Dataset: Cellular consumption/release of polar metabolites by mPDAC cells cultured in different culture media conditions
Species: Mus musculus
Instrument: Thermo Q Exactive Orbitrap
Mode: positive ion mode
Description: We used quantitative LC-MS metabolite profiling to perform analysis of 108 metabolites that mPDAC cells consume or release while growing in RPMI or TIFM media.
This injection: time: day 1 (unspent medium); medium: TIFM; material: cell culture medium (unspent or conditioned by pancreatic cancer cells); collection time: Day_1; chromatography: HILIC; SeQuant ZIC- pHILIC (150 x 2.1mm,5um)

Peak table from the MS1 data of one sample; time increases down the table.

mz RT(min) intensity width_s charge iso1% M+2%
712.579 2.51 1.1e5 23 - - -
359.096 2.51 1.0e5 5 - - -
210.088 2.51 9.3e4 7 - - -
154.087 2.51 6.7e4 24 - - -
194.085 2.53 7.6e5 48 1 13 -
280.166 2.53 4.2e5 11 - - -
266.197 2.53 2.8e5 8 - - -
169.134 2.53 2.1e5 20 - - -
149.119 2.53 1.9e5 13 - - -
246.171 2.53 1.1e5 15 - - -
247.167 2.53 1.1e5 12 - - -
174.909 2.53 8.4e4 8 - - -
176.107 2.53 6.9e4 10 - - -
381.298 2.55 1.0e6 25 1 26 -
124.087 2.55 7.9e5 50 - - -
298.348 2.55 2.3e5 29 - - -
683.543 2.55 2.1e5 18 - - -
320.366 2.55 2.1e5 30 - - -
335.358 2.55 1.8e5 31 - - -
204.124 2.55 1.8e5 22 - - -
158.082 2.55 1.5e5 17 - - -
398.364 2.55 1.5e5 35 - - -
739.606 2.55 1.2e5 20 - - -
424.009 2.55 1.1e5 8 - - -
132.102 2.55 8.5e4 43 - - -
216.124 2.55 6.0e4 16 - - -
402.213 2.55 5.7e4 10 - - -
276.181 2.57 1.1e5 13 - - -
100.076 2.57 1.0e5 25 - - -
213.124 2.57 7.8e4 21 - - -
170.129 2.57 6.5e4 16 - - -
185.129 2.59 1.8e5 62 - - -
587.342 2.59 1.2e5 8 - - -
188.128 2.59 9.7e4 41 - - -
615.372 2.59 8.8e4 8 - - -
193.095 2.59 6.8e4 14 - - -
146.082 2.59 5.7e4 24 - - -
114.092 2.61 4.1e5 13 - - -
188.121 2.61 3.3e5 12 - - -
372.348 2.61 3.0e5 45 - - -
189.124 2.61 8.8e4 21 - - -
102.128 2.61 7.4e4 21 - - -
103.087 2.61 6.6e4 37 - - -
139.051 2.61 6.2e4 42 - - -
238.200 2.61 5.7e4 11 - - -
210.113 2.61 5.5e4 22 - - -
810.559 2.61 5.5e4 7 - - -
144.048 2.61 5.3e4 12 - - -
164.092 2.61 4.4e4 44 - - -
190.128 2.63 4.0e5 16 - - -
491.138 2.63 2.7e5 8 - - -
298.091 2.63 1.1e5 12 - - -
185.093 2.63 1.0e5 51 - - -
168.077 2.63 7.5e4 17 - - -
147.064 2.63 6.7e4 7 - - -
424.017 2.63 6.7e4 8 - - -
84.064 2.63 6.5e4 54 - - -
235.119 2.63 6.2e4 38 - - -
176.092 2.63 4.7e4 34 - - -
140.119 2.63 4.7e4 34 - - -
351.380 2.63 4.1e4 23 - - -
224.129 2.63 4.1e4 8 - - -
227.176 2.65 3.4e5 14 1 16 -
127.087 2.65 2.1e5 39 - - -
148.097 2.65 1.4e5 49 - - -
206.139 2.65 1.3e5 22 - - -
160.097 2.65 1.1e5 47 - - -
150.113 2.65 9.6e4 41 - - -
154.045 2.65 8.6e4 59 - - -
212.106 2.65 8.1e4 24 - - -
279.046 2.65 5.7e4 6 - - -
125.091 2.65 5.2e4 18 - - -
786.601 2.65 5.0e4 8 - - -
152.111 2.67 5.8e5 18 - - -
234.078 2.67 3.7e5 34 1 13 -
172.097 2.67 1.5e5 30 - - -
273.038 2.67 1.1e5 10 - - -
136.043 2.67 7.6e4 45 - - -
310.238 2.67 5.0e4 44 - - -
125.071 2.69 3.4e5 35 - - -
212.085 2.69 7.2e4 37 - - -
104.067 2.69 6.1e4 31 - - -
117.066 2.69 5.5e4 24 - - -
134.072 2.69 5.5e4 16 - - -
179.127 2.69 4.4e4 51 - - -
333.335 2.71 2.3e5 74 - - -
89.071 2.71 8.3e4 34 - - -
252.145 2.71 7.6e4 16 - - -
112.087 2.71 7.1e4 42 - - -
638.010 2.71 5.3e4 10 - - -
242.285 2.71 4.5e4 30 - - -
315.159 2.71 4.1e4 15 - - -
113.071 2.73 3.1e5 47 - - -
156.077 2.73 1.2e5 42 - - -
270.316 2.73 1.2e5 43 - - -
314.181 2.73 5.8e4 22 - - -
106.077 2.73 5.0e4 17 - - -
163.098 2.73 3.8e4 15 - - -
208.064 2.75 1.3e5 14 - - -
148.118 2.75 7.7e4 44 - - -
239.080 2.75 6.0e4 12 - - -
423.990 2.75 5.2e4 7 - - -
163.108 2.75 4.6e4 30 - - -
335.003 2.75 4.2e4 8 - - -
151.097 2.79 9.3e5 15 1 6 -
203.184 2.79 2.0e5 51 - - -
90.092 2.79 1.2e5 57 - - -
332.150 2.79 5.1e4 16 - - -
675.687 2.79 4.3e4 6 - - -
74.060 2.79 3.8e4 19 - - -
168.123 2.81 8.5e5 16 1 6 -
180.125 2.81 1.4e5 18 - - -
137.091 2.81 1.2e5 25 - - -
143.155 2.81 1.0e5 48 - - -
400.888 2.81 8.4e4 42 - - -
213.074 2.81 6.8e4 16 - - -
133.076 2.81 6.8e4 21 - - -
139.018 2.81 6.3e4 23 - - -
159.503 2.81 6.0e4 15 - - -
208.118 2.81 5.2e4 8 - - -
183.113 2.81 4.5e4 17 - - -
75.100 2.81 4.2e4 45 - - -
172.110 2.81 4.0e4 22 - - -
143.082 2.83 1.4e5 72 - - -
214.253 2.83 1.1e5 27 - - -
221.101 2.83 7.7e4 13 - - -
311.139 2.83 4.8e4 13 - - -
309.120 2.83 4.7e4 10 - - -
152.071 2.83 4.4e4 19 - - -
191.092 2.83 4.3e4 10 - - -
116.071 2.83 3.9e4 12 - - -
105.074 2.85 2.7e5 45 - - -
309.116 2.85 5.3e4 13 - - -
89.079 2.85 4.9e4 50 - - -
169.098 2.85 4.3e4 34 - - -
106.046 2.85 4.0e4 31 - - -
268.015 2.85 3.8e4 6 - - -
356.372 2.87 6.8e4 51 - - -
141.079 2.89 4.2e5 16 - - -
311.130 2.89 3.5e5 16 - - -
310.132 2.89 1.5e5 17 - - -
298.098 2.89 5.7e4 17 - - -
895.704 2.89 3.9e4 21 - - -
308.131 2.91 5.6e5 16 - - -
208.155 2.91 2.2e5 17 - - -
413.108 2.91 9.6e4 16 - - -
838.680 2.91 4.2e4 17 - - -
638.019 2.91 4.1e4 5 - - -
294.207 2.93 9.2e4 30 - - -
165.106 2.93 3.9e4 15 - - -
226.108 2.93 3.9e4 8 - - -
281.150 2.95 9.3e4 19 - - -
146.111 2.95 7.3e4 30 - - -
220.150 2.95 6.1e4 12 - - -
187.061 2.95 3.7e4 12 - - -
149.102 3.03 2.1e5 22 - - -
134.082 3.03 7.6e4 46 - - -
196.071 3.07 1.6e5 19 - - -
175.109 3.09 1.2e5 19 - - -
322.911 3.09 6.8e4 52 - - -
212.106 3.09 4.6e4 10 - - -
171.077 3.09 3.9e4 34 - - -
778.641 3.09 3.8e4 29 - - -
438.437 3.11 1.4e5 8 - - -
686.574 3.11 9.7e4 8 1 45 -
472.442 3.11 7.5e4 11 - - -
292.285 3.11 3.9e4 8 - - -
453.288 3.11 3.8e4 12 - - -
422.349 3.11 3.8e4 7 - - -
310.311 3.13 1.2e5 66 - - -
638.015 3.13 4.9e4 13 - - -
250.178 3.13 4.2e4 39 - - -
703.575 3.13 4.1e4 24 - - -
742.638 3.13 4.1e4 13 - - -
536.213 3.13 3.8e4 21 - - -
276.218 3.13 3.8e4 40 - - -
355.285 3.15 4.6e4 16 - - -
335.003 3.15 3.8e4 6 - - -
340.349 3.19 6.0e4 53 - - -
761.587 3.21 4.0e4 15 - - -
705.583 3.21 3.9e4 22 - - -
168.069 3.23 8.5e4 25 - - -
630.619 3.23 8.0e4 16 - - -
458.236 3.23 4.4e4 34 - - -
198.186 3.23 3.8e4 15 - - -
648.463 3.25 6.3e4 59 - - -
123.068 3.25 6.3e4 15 - - -
420.426 3.25 5.6e4 24 - - -
115.123 3.25 5.1e4 47 - - -
842.712 3.27 4.8e4 17 - - -
548.542 3.27 3.8e4 11 - - -
452.396 3.29 5.7e4 50 - - -
540.448 3.29 3.9e4 36 - - -
354.337 3.31 7.6e4 25 - - -
209.154 3.31 6.5e4 24 - - -
292.015 3.31 5.0e4 21 - - -
424.026 3.31 4.9e4 6 - - -
631.622 3.31 3.9e4 13 - - -
162.113 3.33 1.8e5 29 - - -
520.510 3.33 1.8e5 22 1 43 -
701.631 3.33 1.1e5 34 1 34 -
264.160 3.33 6.1e4 15 - - -
876.801 3.33 6.0e4 24 1 67 -
123.063 3.33 5.3e4 15 - - -
361.367 3.33 4.5e4 52 - - -
158.118 3.33 4.2e4 28 - - -
161.097 3.35 7.2e4 57 - - -
133.064 3.35 4.3e4 35 - - -
336.327 3.37 1.1e5 35 - - -
191.165 3.37 6.0e4 12 - - -
158.093 3.37 4.6e4 24 - - -
183.079 3.37 4.1e4 18 - - -
700.628 3.39 2.4e5 28 - - -
104.107 3.39 2.2e5 22 - - -
238.181 3.39 1.2e5 64 - - -
135.103 3.39 6.2e4 16 - - -
386.327 3.39 4.7e4 51 - - -
354.286 3.39 4.3e4 39 - - -
220.134 3.41 7.1e4 38 - - -
311.315 3.41 4.2e4 31 - - -
602.588 3.41 4.1e4 18 - - -
137.108 3.41 4.0e4 22 - - -
332.332 3.43 8.6e5 77 - - -
340.395 3.43 6.4e4 16 - - -
874.785 3.43 5.6e4 33 1 74 -
405.200 3.43 4.6e4 51 - - -
305.304 3.45 2.6e5 52 - - -
304.372 3.45 1.1e5 15 - - -
155.107 3.45 8.7e4 23 - - -
326.197 3.45 6.4e4 34 - - -
297.218 3.45 5.1e4 35 - - -
194.155 3.45 3.9e4 11 - - -
90.055 3.47 3.2e5 6 - - -
262.144 3.47 2.3e5 8 - - -
92.062 3.47 2.2e5 8 - - -
290.270 3.47 1.2e5 25 - - -
250.988 3.47 1.0e5 24 - - -
246.243 3.47 8.1e4 40 - - -
230.176 3.47 5.8e4 7 - - -
254.176 3.47 4.6e4 6 - - -
151.097 3.49 7.8e5 7 - - -
168.123 3.49 7.8e5 7 - - -
180.125 3.49 4.4e5 6 - - -
244.191 3.49 2.3e5 31 - - -
207.125 3.51 9.1e5 186 - - -
169.134 3.51 8.1e5 7 - - -
127.087 3.51 7.0e5 7 - - -
491.138 3.51 6.9e5 5 - - -
252.108 3.51 6.2e5 6 - - -
310.132 3.51 4.9e5 8 - - -
256.131 3.51 4.1e5 6 - - -
402.358 3.51 3.6e5 11 - - -
208.064 3.51 3.5e5 6 - - -
205.147 3.51 3.3e5 6 - - -
138.095 3.51 2.9e5 4 - - -
168.139 3.51 2.6e5 25 - - -
159.558 3.51 2.0e5 11 - - -
311.138 3.51 1.9e5 7 - - -
413.108 3.51 1.7e5 11 - - -
311.130 3.53 1.0e6 7 - - -
208.155 3.53 1.0e6 7 - - -
188.121 3.53 1.0e6 7 1 21 -
125.071 3.53 9.9e5 7 - - -
361.187 3.53 8.0e5 5 - - -
119.061 3.53 6.7e5 7 - - -
162.114 3.53 5.9e5 5 - - -
102.093 3.53 5.7e5 6 - - -
283.123 3.53 5.7e5 6 - - -
638.003 3.53 5.1e5 10 - - -
132.077 3.53 4.7e5 11 - - -
306.182 3.53 4.4e5 6 - - -
165.114 3.53 4.1e5 158 - - -
99.055 3.53 4.1e5 10 - - -
293.157 3.53 3.6e5 7 - - -
220.150 3.53 3.5e5 6 - - -
159.441 3.53 3.4e5 6 - - -
384.581 3.53 3.3e5 13 - - -
294.447 3.53 3.1e5 6 - - -
159.560 3.53 3.1e5 6 - - -
753.787 3.53 3.0e5 6 - - -
117.447 3.53 3.0e5 7 - - -
246.171 3.53 2.8e5 6 - - -
247.167 3.53 2.7e5 8 - - -
460.391 3.53 2.7e5 8 - - -
469.810 3.53 2.6e5 7 - - -
274.275 3.53 2.5e5 54 - - -
78.034 3.53 2.5e5 7 - - -
256.781 3.53 2.5e5 8 - - -
235.119 3.53 2.4e5 10 - - -
92.482 3.53 2.3e5 7 - - -
276.181 3.53 2.2e5 6 - - -
264.963 3.53 2.1e5 6 - - -
194.081 3.53 2.0e5 7 - - -
237.124 3.53 2.0e5 10 - - -
340.974 3.53 2.0e5 6 - - -
301.950 3.53 2.0e5 7 - - -
312.404 3.53 1.9e5 7 - - -
98.804 3.53 1.9e5 5 - - -
245.196 3.53 1.9e5 8 - - -
136.105 3.53 1.8e5 12 - - -
221.040 3.53 1.8e5 6 - - -
154.123 3.53 1.8e5 10 - - -
85.261 3.53 1.8e5 8 - - -
98.002 3.53 1.7e5 8 - - -
89.217 3.53 1.7e5 6 - - -
274.202 3.53 1.7e5 7 - - -
94.053 3.53 1.6e5 8 - - -
176.483 3.53 1.6e5 8 - - -
184.731 3.53 1.5e5 7 - - -
237.908 3.53 1.5e5 6 - - -
79.115 3.53 1.4e5 8 - - -
72.699 3.53 1.2e5 6 - - -
80.050 3.55 9.3e5 6 - - -
120.102 3.55 4.4e5 13 - - -
84.059 3.55 3.9e5 6 - - -
865.306 3.55 3.8e5 7 - - -
91.113 3.55 3.5e5 18 - - -
109.124 3.55 3.4e5 22 - - -
523.463 3.55 3.4e5 10 - - -
246.157 3.55 3.3e5 8 - - -
332.186 3.55 2.8e5 12 - - -
127.069 3.55 2.7e5 7 - - -
384.323 3.55 2.6e5 53 - - -
130.087 3.55 2.6e5 7 - - -
85.066 3.55 2.6e5 6 - - -
638.019 3.55 2.5e5 10 - - -
662.516 3.55 2.5e5 8 - - -
250.890 3.55 2.3e5 7 - - -
374.171 3.55 2.3e5 10 - - -
114.065 3.55 2.2e5 10 - - -
109.809 3.55 2.2e5 8 - - -
89.071 3.55 2.2e5 8 - - -
107.608 3.55 2.2e5 7 - - -
133.074 3.55 2.2e5 7 - - -
188.445 3.55 2.1e5 7 - - -
541.362 3.55 2.1e5 8 - - -
173.116 3.55 2.1e5 8 - - -
411.561 3.55 2.1e5 7 - - -
166.109 3.55 2.0e5 8 - - -
211.765 3.55 2.0e5 7 - - -
192.272 3.55 2.0e5 7 - - -
168.776 3.55 2.0e5 7 - - -
350.414 3.55 1.9e5 8 - - -
74.852 3.55 1.9e5 7 - - -
158.611 3.55 1.9e5 11 - - -
437.022 3.55 1.9e5 10 - - -
271.360 3.55 1.8e5 6 - - -
121.901 3.55 1.8e5 8 - - -
360.174 3.55 1.7e5 5 - - -
146.713 3.55 1.7e5 7 - - -
287.220 3.55 1.7e5 12 - - -
187.144 3.55 1.6e5 11 - - -
384.586 3.55 1.6e5 10 - - -
144.158 3.55 1.6e5 10 - - -
320.605 3.55 1.6e5 6 - - -
115.972 3.55 1.6e5 6 - - -
342.203 3.55 1.6e5 12 - - -
119.329 3.55 1.5e5 10 - - -
395.816 3.55 1.5e5 10 - - -
184.108 3.55 1.5e5 10 - - -
201.666 3.55 1.5e5 8 - - -
104.427 3.55 1.4e5 7 - - -
227.562 3.55 1.4e5 10 - - -
198.113 3.55 1.3e5 12 - - -
86.097 3.55 1.3e5 19 - - -
159.113 3.55 1.3e5 10 - - -
72.399 3.55 1.2e5 6 - - -
75.487 3.55 1.1e5 10 - - -
123.048 3.57 6.8e5 7 - - -
161.092 3.57 6.1e5 18 - - -
170.093 3.57 5.5e5 7 - - -
159.503 3.57 3.4e5 7 - - -
204.123 3.57 2.9e5 12 - - -
159.499 3.57 2.1e5 16 - - -
174.117 3.59 3.0e5 6 - - -
129.092 3.59 2.2e5 8 - - -
92.089 3.59 2.1e5 10 - - -
167.093 3.59 1.7e5 12 - - -
176.113 3.61 1.9e5 11 - - -
156.077 3.61 1.3e5 96 - - -
103.956 3.63 2.9e5 19 - - -
195.067 3.63 1.7e5 6 - - -
326.379 3.63 7.0e4 8 - - -
233.915 3.65 4.2e5 12 1 15 90
220.109 3.65 1.5e5 10 - - -
237.912 3.65 1.0e5 10 - - -
825.714 3.65 6.9e4 16 - - -
130.062 3.65 6.8e4 52 - - -
796.680 3.65 6.3e4 8 - - -
380.338 3.65 6.1e4 8 - - -
162.096 3.65 5.3e4 12 - - -
182.118 3.65 4.6e4 8 - - -
247.108 3.67 2.7e5 12 - - -
144.066 3.67 1.7e5 14 - - -
183.042 3.67 6.7e4 8 - - -
174.128 3.67 6.3e4 7 - - -
157.098 3.69 2.4e5 20 - - -
134.081 3.69 1.8e5 24 - - -
199.170 3.69 8.0e4 84 - - -
122.097 3.69 4.6e4 22 - - -
